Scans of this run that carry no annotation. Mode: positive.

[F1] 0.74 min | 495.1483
(270.3148 5)
(331.8708 3)
(375.2002 20)
(419.2063 4)
(437.2365 58)
(463.2321 34)
(477.2486 5)
(495.1480 100)

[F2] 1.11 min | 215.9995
(92.9043 6)
(133.9302 31)
(151.9406 100)
(169.9513 14)
(174.9567 27)

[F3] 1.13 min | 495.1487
(241.9144 3)
(251.8992 10)
(269.9096 15)
(375.1995 20)
(389.7986 4)
(495.1493 100)

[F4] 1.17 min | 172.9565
(90.9033 9)
(99.0033 13)
(122.0194 69)
(131.9299 7)
(132.0037 17)
(145.0354 6)
(149.9406 26)
(150.0144 100)

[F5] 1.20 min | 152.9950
(79.9967 6)
(88.0044 16)
(88.9525 7)
(89.0021 100)
(91.0056 6)
(97.0097 5)
(98.0074 38)
(100.0109 53)
(101.0112 11)
(111.0204 6)
(111.9685 27)
(112.0181 46)
(115.9641 5)
(116.9617 6)
(117.9597 27)
(118.9676 4)
(129.9791 13)
(134.9724 5)
(135.9702 16)
(140.9757 10)

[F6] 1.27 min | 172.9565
(90.9034 5)
(99.0034 12)
(122.0194 68)
(131.9299 4)
(132.0037 16)
(145.0353 5)
(149.9406 14)
(150.0144 100)

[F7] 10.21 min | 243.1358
(81.0703 12)
(85.0024 6)
(95.0857 12)
(107.0864 6)
(109.1020 8)
(119.0857 10)
(121.1017 9)
(123.1168 8)
(137.0963 8)
(147.0801 7)
(147.1175 7)
(160.1296 8)
(160.9645 7)
(161.0960 8)
(165.0905 7)
(172.0876 6)
(179.1066 10)
(207.1021 10)
(225.1110 8)
(225.1301 8)
(226.0809 7)
(243.1389 100)

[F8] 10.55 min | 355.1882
(81.0702 7)
(89.0598 17)
(93.0700 5)
(97.0713 6)
(109.0869 6)
(109.1010 7)
(113.0964 7)
(117.0549 14)
(204.0079 6)
(205.1599 8)
(235.9274 7)
(261.1888 7)
(276.0775 7)
(289.3144 8)
(308.9012 18)
(331.9134 9)
(355.1902 100)

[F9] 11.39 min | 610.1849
(91.0574 43)
(114.0734 6)
(149.0454 5)
(167.0556 13)
(221.0851 6)
(239.0955 31)
(255.2319 16)
(268.9775 6)
(283.2635 100)
(285.0103 34)
(299.0619 31)
(303.0200 6)
(310.3120 4)
(311.2947 14)
(355.0703 67)
(373.0802 12)
(418.9979 11)

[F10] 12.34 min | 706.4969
(327.0776 17)
(383.1412 33)
(439.2038 67)
(495.2662 100)
(551.3281 52)
(580.3635 6)
(607.3919 54)
(663.4541 29)
(706.4974 8)

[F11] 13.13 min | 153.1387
(79.9967 7)
(88.0044 6)
(89.0021 100)
(98.0074 33)
(100.0144 10)
(101.0112 20)
(111.9685 13)
(112.0180 66)
(117.9596 30)
(118.9677 5)
(129.9790 5)
(135.9702 18)
(140.9756 10)
(153.1388 21)

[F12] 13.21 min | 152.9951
(79.9968 7)
(88.0044 17)
(88.9525 25)
(89.0022 100)
(97.0098 7)
(98.0074 53)
(100.0146 22)
(101.0114 12)
(106.9632 5)
(111.0206 8)
(111.9685 99)
(112.0181 54)
(115.9641 6)
(117.9596 27)
(118.9677 5)
(129.9792 48)
(135.9703 19)
(140.9756 11)
(152.9951 12)

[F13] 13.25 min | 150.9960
(77.9990 18)
(87.0042 100)
(96.0094 4)
(99.0138 7)
(110.0202 23)
(113.9638 53)
(131.9744 29)

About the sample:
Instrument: Q Exactive
Run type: blank
Study: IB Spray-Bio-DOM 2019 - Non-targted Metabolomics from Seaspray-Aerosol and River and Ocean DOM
